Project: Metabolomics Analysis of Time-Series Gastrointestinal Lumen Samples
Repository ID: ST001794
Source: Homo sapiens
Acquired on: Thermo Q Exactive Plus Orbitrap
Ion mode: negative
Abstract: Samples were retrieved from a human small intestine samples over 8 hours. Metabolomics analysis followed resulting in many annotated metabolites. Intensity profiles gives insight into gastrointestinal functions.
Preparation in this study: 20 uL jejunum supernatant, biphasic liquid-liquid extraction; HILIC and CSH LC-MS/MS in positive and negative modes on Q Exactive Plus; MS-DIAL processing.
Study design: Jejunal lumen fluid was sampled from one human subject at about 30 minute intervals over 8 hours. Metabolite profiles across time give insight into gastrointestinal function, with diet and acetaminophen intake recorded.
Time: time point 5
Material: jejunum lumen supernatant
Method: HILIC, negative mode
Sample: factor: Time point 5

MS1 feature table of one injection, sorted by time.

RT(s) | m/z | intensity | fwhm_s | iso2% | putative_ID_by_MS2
64 | 274.986 | 2.0e6 | 2 | 5 | C9H7O8S-
65 | 352.084 | 1.5e6 | 2 | 4 | C16H18NO6S-
66 | 100.932 | 2.4e6 | 4 | - |
66 | 293.178 | 2.4e6 | 2 | 4 |
66 | 172.990 | 1.4e6 | 2 | 5 |
67 | 68.013 | 1.0e6 | 2 | - |
68 | 126.903 | 2.2e6 | 2 | - |
68 | 265.147 | 5.3e6 | 2 | 4 |
69 | 180.877 | 1.1e6 | 4 | - |
69 | 157.899 | 6.0e6 | 3 | 4 |
69 | 199.880 | 1.7e6 | 3 | - |
70 | 178.879 | 2.8e6 | 4 | - |
70 | 274.986 | 1.2e6 | 2 | 5 | C9H7O8S-
70 | 121.028 | 1.2e6 | 2 | - |
71 | 190.964 | 1.2e7 | 2 | 5 |
72 | 100.932 | 2.3e6 | 3 | - |
72 | 115.919 | 1.0e6 | 3 | - |
73 | 339.264 | 1.5e6 | 2 | 3 |
74 | 100.932 | 2.3e6 | 2 | - |
74 | 115.919 | 1.0e6 | 2 | - |
75 | 100.932 | 2.2e6 | 2 | - |
75 | 115.919 | 1.1e6 | 2 | - |
77 | 235.995 | 2.9e6 | 2 | 33 |
77 | 173.007 | 2.8e6 | 2 | 1 |
77 | 117.018 | 2.3e6 | 2 | - |
77 | 200.019 | 1.5e6 | 2 | - | C7H6NO6-
77 | 72.991 | 1.3e6 | 2 | - |
77 | 263.014 | 9.1e5 | 2 | 2 |
78 | 122.023 | 1.4e6 | 2 | - |
78 | 415.032 | 1.3e6 | 2 | - |
79 | 126.903 | 9.7e7 | 2 | - |
79 | 271.843 | 7.4e6 | 1 | - |
79 | 299.874 | 2.7e6 | 2 | - |
79 | 254.816 | 2.0e6 | 1 | - |
79 | 91.002 | 1.0e6 | 4 | - |
80 | 316.738 | 2.9e6 | 3 | - |
80 | 226.829 | 2.4e6 | 2 | - |
80 | 380.712 | 1.7e6 | 2 | - |
80 | 327.905 | 1.6e6 | 2 | - |
80 | 318.736 | 1.3e6 | 3 | - |
81 | 173.985 | 4.0e6 | 2 | 4 |
82 | 325.183 | 6.6e6 | 4 | 4 |
82 | 112.984 | 1.9e7 | 2 | - |
83 | 311.167 | 3.7e7 | 2 | 4 |
83 | 68.994 | 4.6e6 | 1 | - |
83 | 246.006 | 1.5e6 | 2 | - | C8H8NO6S-
83 | 188.001 | 1.8e6 | 2 | - | C6H6NO4S-
84 | 150.054 | 6.5e7 | 2 | - |
84 | 297.151 | 3.3e7 | 2 | 4 |
84 | 215.018 | 5.5e6 | 2 | - | C8H7O7-
84 | 261.024 | 2.3e6 | 2 | - | C9H9O9-
84 | 187.023 | 1.7e6 | 2 | - |
84 | 212.001 | 1.2e6 | 2 | - |
84 | 367.157 | 1.0e6 | 2 | - |
84 | 144.922 | 9.3e5 | 7 | - |
84 | 244.003 | 5.7e7 | 3 | - |
84 | 415.032 | 2.0e7 | 2 | 3 |
84 | 245.001 | 4.5e6 | 2 | - |
84 | 231.930 | 1.8e6 | 5 | - |
84 | 250.995 | 1.6e6 | 2 | 27 |
84 | 372.110 | 1.6e6 | 2 | - |
84 | 115.919 | 1.1e6 | 3 | - |
84 | 116.927 | 1.0e6 | 3 | - |
84 | 91.002 | 9.8e5 | 4 | - |
84 | 242.175 | 1.7e7 | 2 | - | C13H24NO3-
84 | 100.932 | 4.1e6 | 6 | - |
84 | 61.987 | 1.2e6 | 2 | - |
84 | 215.127 | 1.2e6 | 2 | - | C11H19O4-
84 | 132.866 | 1.0e6 | 4 | - |
85 | 219.013 | 1.9e7 | 2 | 2 | C7H7O8-
85 | 208.984 | 1.4e7 | 2 | 33 |
85 | 128.981 | 6.2e6 | 3 | - |
85 | 129.018 | 3.2e6 | 1 | - |
85 | 173.007 | 1.2e6 | 2 | - | C6H5O6-
85 | 368.079 | 1.0e6 | 2 | - |
85 | 236.003 | 1.0e6 | 2 | - |
85 | 534.072 | 9.6e5 | 2 | - |
86 | 157.049 | 2.2e6 | 2 | - |
88 | 228.159 | 1.9e6 | 2 | - | C12H22NO3-
88 | 192.980 | 5.9e6 | 2 | 4 | C5H5O6S-
88 | 259.009 | 1.3e6 | 2 | - |
89 | 187.096 | 1.3e7 | 2 | - | Azelaic acid, C9H16O4 [M-H]-
89 | 230.011 | 1.2e8 | 2 | 4 | C8H9NO5S [M-H]-
89 | 461.031 | 3.4e6 | 2 | 7 | C16H17N2O10S2-
89 | 506.089 | 1.0e6 | 2 | 9 |
90 | 251.011 | 1.3e7 | 2 | - |
90 | 503.030 | 1.4e6 | 2 | - | C19H19O12S2-
90 | 214.143 | 1.1e6 | 2 | - | C11H20NO3-
90 | 252.008 | 1.1e6 | 2 | - |
90 | 91.002 | 1.0e6 | 5 | - |
90 | 423.074 | 9.3e5 | 2 | - |
90 | 129.018 | 3.0e6 | 2 | - | C5H5O4-
90 | 377.068 | 2.7e6 | 1 | - | C18H17O7S-
90 | 228.009 | 2.0e6 | 2 | - |
90 | 173.080 | 1.9e6 | 2 | - | C8H13O4-
90 | 82.952 | 1.8e6 | 1 | - |
90 | 266.017 | 1.1e6 | 1 | - |
90 | 139.005 | 1.1e6 | 1 | - |
90 | 200.128 | 1.1e6 | 1 | - |
90 | 177.039 | 9.7e5 | 2 | - |
90 | 186.112 | 6.2e6 | 1 | - |
90 | 173.008 | 2.5e6 | 2 | - | C6H5O6-
90 | 200.019 | 1.9e6 | 1 | - |
90 | 163.023 | 1.8e6 | 1 | - |
90 | 258.019 | 1.1e6 | 1 | - |
90 | 117.018 | 1.1e6 | 2 | - |
91 | 235.995 | 3.8e6 | 2 | 30 |
91 | 175.023 | 1.8e6 | 2 | - | C6H7O6-
91 | 263.015 | 1.5e6 | 2 | - |
91 | 187.023 | 1.4e6 | 2 | - | C7H7O6-
91 | 99.007 | 1.0e6 | 2 | - |
91 | 95.023 | 1.6e6 | 2 | - |
92 | 61.987 | 1.6e6 | 4 | - |
93 | 205.034 | 8.1e6 | 3 | 1 | C7H9O7-
93 | 179.056 | 2.3e6 | 2 | - |
93 | 166.049 | 2.3e6 | 3 | - |
95 | 129.018 | 2.0e6 | 2 | 1 | C5H5O4-
96 | 91.002 | 9.3e5 | 3 | - |
97 | 100.932 | 2.5e6 | 4 | - |
97 | 115.919 | 9.9e5 | 4 | - |
97 | 258.991 | 1.9e6 | 10 | 4 | C9H7O7S-
102 | 129.018 | 1.4e6 | 2 | - |
103 | 230.011 | 1.2e7 | 4 | 5 | C8H9NO5S [M-H]-
103 | 91.002 | 9.6e5 | 10 | - |
105 | 129.018 | 1.9e6 | 3 | - |
105 | 82.952 | 9.0e5 | 6 | - |
106 | 129.018 | 2.5e6 | 3 | - |
107 | 161.044 | 5.1e6 | 3 | 1 |
107 | 197.021 | 1.6e6 | 3 | 34 |
109 | 100.932 | 2.0e6 | 2 | - |
110 | 91.002 | 9.0e5 | 6 | - |
112 | 115.919 | 9.9e5 | 6 | - |
112 | 100.932 | 2.2e6 | 4 | - |
112 | 137.034 | 1.5e6 | 4 | - |
115 | 134.864 | 2.3e6 | 1 | - |
115 | 103.038 | 1.4e6 | 3 | - |
116 | 134.864 | 4.0e6 | 2 | - |
116 | 132.866 | 3.8e6 | 3 | - |
116 | 136.861 | 1.2e6 | 3 | - |
117 | 167.835 | 1.3e6 | 5 | - |
117 | 169.832 | 1.9e6 | 5 | - |
117 | 91.002 | 9.0e5 | 11 | - |
120 | 100.932 | 2.4e6 | 2 | - |
124 | 100.932 | 2.5e6 | 4 | - |
124 | 115.919 | 1.0e6 | 4 | - |
126 | 100.932 | 2.4e6 | 1 | - |
127 | 129.018 | 2.4e6 | 2 | - |
127 | 147.028 | 1.4e6 | 2 | - |
127 | 183.005 | 9.4e5 | 3 | 35 |
127 | 61.987 | 4.1e6 | 1 | - |
128 | 100.932 | 2.2e6 | 3 | - |
128 | 147.028 | 1.5e6 | 6 | 1 |
128 | 61.987 | 1.1e7 | 2 | - |
129 | 91.002 | 9.2e5 | 3 | - |
129 | 129.018 | 1.9e6 | 2 | - |
130 | 146.964 | 1.9e6 | 3 | - |
130 | 61.987 | 2.8e7 | 3 | - |
131 | 61.987 | 3.0e7 | 2 | - |
131 | 61.987 | 3.2e7 | 2 | - |
131 | 193.034 | 2.1e6 | 12 | - | C6H9O7-
131 | 91.002 | 1.0e6 | 3 | - |
133 | 61.987 | 3.3e7 | 3 | - |
133 | 129.018 | 1.9e6 | 3 | - | C5H5O4-
133 | 100.932 | 1.9e6 | 1 | - |
133 | 243.898 | 1.6e6 | 13 | - |
133 | 248.892 | 1.2e6 | 10 | - |
133 | 145.049 | 1.1e6 | 2 | - | C6H9O4-
133 | 221.873 | 1.1e6 | 12 | - |
135 | 146.964 | 1.8e6 | 2 | - |
135 | 100.932 | 1.7e6 | 2 | - |
136 | 61.987 | 3.6e7 | 3 | - |
137 | 91.002 | 9.2e5 | 4 | - |
137 | 146.964 | 2.1e6 | 3 | - |
138 | 61.987 | 3.4e7 | 2 | - |
138 | 61.987 | 3.1e7 | 1 | - |
139 | 225.062 | 3.5e6 | 6 | - | C8H9N4O4-
140 | 61.987 | 1.8e7 | 3 | - |
140 | 100.932 | 1.9e6 | 5 | - |
140 | 147.028 | 1.4e6 | 1 | - |
142 | 91.002 | 9.6e5 | 6 | - |
143 | 89.023 | 1.7e6 | 4 | - |
145 | 147.028 | 2.6e7 | 5 | 1 |
145 | 183.005 | 4.7e6 | 6 | 33 |
145 | 193.034 | 5.1e6 | 7 | 1 | Ribono-1,4-lactone, C5H8O5 [M+HCOO]-
145 | 100.932 | 2.8e6 | 6 | - |
145 | 129.018 | 2.6e6 | 5 | - | C5H5O4-
145 | 132.866 | 9.8e5 | 9 | - |
146 | 61.987 | 2.2e6 | 2 | - |
146 | 91.002 | 9.1e5 | 2 | - |
147 | 61.987 | 1.4e6 | 2 | - |
151 | 91.002 | 9.1e5 | 5 | - |
157 | 115.919 | 1.1e6 | 21 | - |
158 | 100.932 | 2.2e6 | 3 | - |
160 | 115.919 | 1.2e6 | 6 | - |
163 | 100.932 | 2.1e6 | 3 | - |
163 | 91.002 | 9.1e5 | 3 | - |
164 | 100.932 | 2.1e6 | 4 | - |
167 | 132.866 | 1.9e6 | 3 | - |
167 | 131.033 | 1.3e6 | 2 | - | C5H7O4-
168 | 134.864 | 1.9e6 | 11 | - |
168 | 169.832 | 1.7e6 | 10 | - |
168 | 167.835 | 1.2e6 | 10 | - |
169 | 131.033 | 1.7e6 | 2 | - | C5H7O4-
170 | 132.866 | 1.5e6 | 12 | - |
175 | 131.033 | 3.9e6 | 4 | 1 | C5H7O4-
175 | 231.930 | 1.3e6 | 25 | - |
175 | 230.012 | 1.1e6 | 5 | 5 |
175 | 191.072 | 4.1e6 | 3 | 2 |
175 | 190.075 | 9.6e5 | 3 | 26 |
176 | 258.019 | 1.1e6 | 4 | - |
177 | 116.927 | 1.1e6 | 9 | - |
177 | 100.932 | 3.0e6 | 11 | - |
177 | 103.038 | 1.1e6 | 4 | - |
177 | 89.023 | 9.5e5 | 8 | - |
178 | 61.987 | 1.7e6 | 10 | - |
178 | 115.919 | 9.6e5 | 11 | - |
178 | 91.002 | 9.3e5 | 12 | - |
182 | 91.002 | 9.0e5 | 5 | - |
183 | 115.919 | 1.2e6 | 7 | - |
186 | 115.919 | 1.2e6 | 17 | - |
188 | 178.049 | 2.0e6 | 12 | - |
188 | 207.086 | 9.5e5 | 10 | - | C8H15O6-
193 | 446.290 | 1.5e6 | 11 | - |
193 | 190.053 | 1.2e6 | 8 | - | N-acetyl-dl-methionine, C7H13NO3S [M-H]-
197 | 213.016 | 3.3e6 | 18 | - |
198 | 177.039 | 3.5e6 | 8 | 1 |
198 | 223.045 | 1.1e6 | 8 | 2 |
199 | 100.932 | 2.4e6 | 17 | - |
202 | 91.002 | 9.5e5 | 4 | - |
205 | 129.018 | 9.5e5 | 3 | - |
208 | 100.932 | 2.9e6 | 7 | - |
208 | 129.018 | 1.1e6 | 4 | - |
208 | 215.013 | 1.0e6 | 18 | - |
210 | 100.932 | 2.6e6 | 6 | - |
215 | 115.919 | 1.0e6 | 12 | - |
215 | 100.932 | 2.4e6 | 2 | - |
220 | 91.002 | 9.1e5 | 9 | - |
224 | 175.023 | 9.1e5 | 16 | - | C6H7O6-
228 | 115.919 | 1.1e6 | 15 | - |
229 | 446.290 | 1.2e6 | 10 | - |
230 | 100.932 | 2.5e6 | 3 | - |
234 | 91.002 | 9.2e5 | 10 | - |
236 | 115.919 | 1.1e6 | 21 | - |
243 | 100.932 | 2.9e6 | 17 | - |
246 | 73.028 | 1.4e6 | 4 | - |
246 | 117.018 | 2.6e7 | 4 | 1 |
246 | 99.007 | 1.1e6 | 3 | - |
247 | 91.002 | 9.4e5 | 1 | - |
248 | 118.021 | 9.5e5 | 1 | - |
248 | 99.007 | 1.1e6 | 6 | - |
249 | 73.028 | 1.2e6 | 2 | - |
250 | 91.002 | 9.1e5 | 3 | - |
253 | 129.018 | 1.2e6 | 4 | - |
254 | 142.997 | 1.1e6 | 11 | - | C5H3O5-
256 | 71.012 | 1.7e6 | 2 | - |
256 | 91.002 | 9.4e5 | 4 | - |
257 | 100.932 | 2.7e6 | 20 | - |
258 | 149.044 | 7.3e6 | 3 | - |
258 | 139.002 | 2.7e6 | 4 | - |
258 | 113.023 | 4.5e6 | 3 | - |
258 | 131.033 | 4.1e6 | 3 | - |
258 | 85.028 | 1.5e6 | 3 | - |
259 | 89.023 | 1.3e7 | 4 | - |
259 | 101.023 | 1.5e6 | 7 | - |
259 | 89.023 | 1.4e7 | 2 | - |
259 | 187.018 | 1.4e6 | 8 | - |
260 | 149.044 | 8.5e6 | 2 | 1 |
260 | 113.023 | 5.0e6 | 5 | - |
260 | 71.012 | 4.5e6 | 4 | - |
260 | 185.021 | 4.4e6 | 8 | - |
260 | 307.083 | 3.8e6 | 6 | 2 |
260 | 195.050 | 3.4e6 | 7 | 2 | C7H7N4O3-
260 | 85.028 | 1.4e6 | 5 | - |
260 | 239.076 | 1.2e6 | 10 | - |
260 | 306.087 | 9.8e5 | 6 | - |
261 | 101.023 | 1.4e6 | 3 | - |
261 | 61.987 | 1.3e6 | 10 | - |
261 | 91.002 | 9.8e5 | 5 | - |
261 | 139.002 | 3.5e6 | 5 | 1 |
263 | 132.866 | 1.1e6 | 7 | - |
264 | 85.028 | 1.0e6 | 4 | - |
264 | 142.997 | 9.1e5 | 4 | - | C5H3O5-
265 | 91.002 | 9.7e5 | 2 | - |
267 | 132.866 | 1.0e6 | 3 | - |
267 | 305.050 | 1.4e6 | 12 | 3 |
267 | 287.040 | 1.4e6 | 7 | 2 |
267 | 177.039 | 1.1e6 | 6 | - |
268 | 91.002 | 9.4e5 | 3 | - |
270 | 78.917 | 2.1e6 | 1 | - |
270 | 99.007 | 1.4e6 | 3 | - |
271 | 142.997 | 2.1e6 | 3 | - | C5H3O5-
272 | 80.915 | 9.0e6 | 3 | - |
273 | 78.917 | 9.6e6 | 2 | - |
273 | 71.012 | 1.7e6 | 3 | - |
273 | 91.002 | 1.0e6 | 7 | - |
273 | 80.915 | 1.0e7 | 3 | - |
273 | 528.231 | 1.3e6 | 6 | 100 |
273 | 83.012 | 1.1e6 | 2 | - |
274 | 78.917 | 9.9e6 | 2 | - |
274 | 222.764 | 1.9e6 | 8 | - |
274 | 224.762 | 1.4e6 | 8 | - |
274 | 145.013 | 1.2e6 | 3 | - |
274 | 303.680 | 9.8e5 | 7 | - |
274 | 80.915 | 1.0e7 | 7 | - |
274 | 71.012 | 2.7e6 | 2 | - |
275 | 270.945 | 3.5e7 | 6 | 97 |
275 | 78.917 | 9.4e6 | 3 | - |
277 | 129.018 | 1.3e7 | 6 | 1 | C5H5O4-
277 | 347.024 | 1.0e7 | 8 | 3 | C12H11O12-
277 | 112.986 | 6.4e6 | 6 | - |
277 | 640.332 | 5.1e6 | 12 | 8 |
277 | 365.035 | 4.1e6 | 8 | - | C12H13O13-
277 | 71.012 | 3.6e6 | 10 | - |
277 | 145.013 | 2.2e6 | 5 | - |
277 | 83.012 | 2.0e6 | 8 | - |
277 | 383.045 | 1.2e6 | 8 | - |
278 | 99.007 | 1.3e7 | 3 | - |
278 | 111.007 | 8.1e6 | 14 | - |
278 | 72.991 | 9.2e5 | 10 | - |
278 | 173.008 | 3.3e7 | 11 | 1 |
278 | 142.997 | 1.9e7 | 5 | - | C5H3O5-
278 | 85.028 | 3.6e6 | 10 | - |
278 | 175.023 | 1.4e6 | 9 | - |
279 | 100.932 | 1.2e6 | 2 | - |
279 | 191.018 | 4.4e6 | 14 | 2 |
279 | 219.013 | 4.2e6 | 14 | - | C7H7O8-
279 | 237.024 | 2.9e6 | 14 | - |
279 | 100.002 | 1.2e6 | 6 | - |
279 | 91.002 | 1.0e6 | 2 | - |
280 | 281.050 | 2.0e6 | 17 | - |
280 | 100.932 | 1.1e6 | 4 | - |
280 | 72.991 | 9.1e5 | 2 | - |
281 | 391.031 | 1.5e6 | 9 | - |
282 | 91.002 | 1.1e6 | 5 | - |
283 | 292.030 | 1.1e6 | 36 | - |
284 | 85.028 | 2.0e6 | 2 | - |
284 | 72.991 | 9.6e5 | 3 | - |
285 | 142.997 | 1.1e7 | 3 | - | C5H3O5-
285 | 99.007 | 8.3e6 | 7 | - |
285 | 129.018 | 7.4e6 | 3 | - | C5H5O4-
285 | 112.986 | 3.7e6 | 2 | - |
285 | 83.012 | 1.3e6 | 7 | - |
285 | 91.002 | 1.0e6 | 4 | - |
285 | 71.012 | 1.7e6 | 2 | - |
286 | 100.002 | 1.3e6 | 8 | - |
286 | 72.991 | 9.1e5 | 3 | - |
286 | 132.866 | 9.1e5 | 2 | - |
286 | 89.023 | 4.6e6 | 19 | - |
289 | 103.002 | 1.2e6 | 4 | - |
290 | 134.046 | 1.0e6 | 6 | - |
291 | 448.305 | 6.5e7 | 5 | 4 | C26H42NO5-
293 | 132.866 | 9.4e5 | 1 | - |
295 | 142.997 | 6.9e6 | 2 | - | C5H3O5-
296 | 129.018 | 9.1e6 | 3 | - | C5H5O4-
296 | 112.986 | 4.5e6 | 2 | - |
296 | 145.013 | 1.6e6 | 3 | - |
296 | 83.012 | 1.6e6 | 3 | - |
297 | 99.007 | 1.3e7 | 2 | - |
297 | 103.002 | 4.0e6 | 7 | - |
297 | 640.332 | 6.8e6 | 4 | 9 |
297 | 281.050 | 1.4e6 | 25 | - |
297 | 100.002 | 1.1e6 | 9 | - |
298 | 145.013 | 2.8e6 | 2 | - |
299 | 173.008 | 5.4e7 | 10 | - |
299 | 142.997 | 2.8e7 | 4 | - | C5H3O5-
299 | 129.018 | 1.6e7 | 3 | 1 | C5H5O4-
299 | 111.007 | 9.8e6 | 11 | 1 | C5H3O3-
299 | 112.986 | 7.7e6 | 3 | 1 |
299 | 191.018 | 5.4e6 | 11 | 2 |
299 | 219.013 | 4.7e6 | 12 | - | C7H7O8-
299 | 85.028 | 4.0e6 | 10 | - |
299 | 237.024 | 3.0e6 | 11 | 2 |
299 | 83.012 | 2.5e6 | 10 | - |
299 | 175.023 | 2.4e6 | 10 | - |
299 | 99.007 | 1.6e7 | 4 | 1 |
299 | 103.002 | 4.7e6 | 3 | - |
299 | 71.012 | 4.1e6 | 11 | - |
300 | 391.031 | 2.6e6 | 8 | 2 |
300 | 145.013 | 2.5e6 | 8 | - |
300 | 365.035 | 8.1e6 | 10 | 4 | C12H13O13-
300 | 383.045 | 2.3e6 | 9 | 5 |
300 | 101.023 | 1.0e6 | 11 | - |
301 | 347.024 | 2.0e7 | 10 | 3 | C12H11O12-
301 | 129.018 | 1.5e7 | 7 | - | C5H5O4-
301 | 112.986 | 7.2e6 | 4 | - |
301 | 317.086 | 3.3e6 | 7 | - | C13H17O9-
301 | 132.866 | 1.3e6 | 9 | - |
301 | 144.000 | 1.5e6 | 10 | - |
301 | 89.023 | 2.5e6 | 4 | - |
302 | 254.014 | 1.6e6 | 24 | - |
303 | 91.002 | 1.1e6 | 11 | - |
304 | 132.866 | 1.4e6 | 4 | - |
305 | 226.995 | 2.5e7 | 23 | 33 |
305 | 112.986 | 5.4e6 | 2 | - |
305 | 496.272 | 1.6e6 | 6 | - |
305 | 103.002 | 6.9e6 | 16 | - |
305 | 243.061 | 2.1e6 | 4 | - |
307 | 85.028 | 2.2e6 | 7 | - |
307 | 243.050 | 2.1e6 | 6 | - |
307 | 112.050 | 1.4e6 | 4 | - |
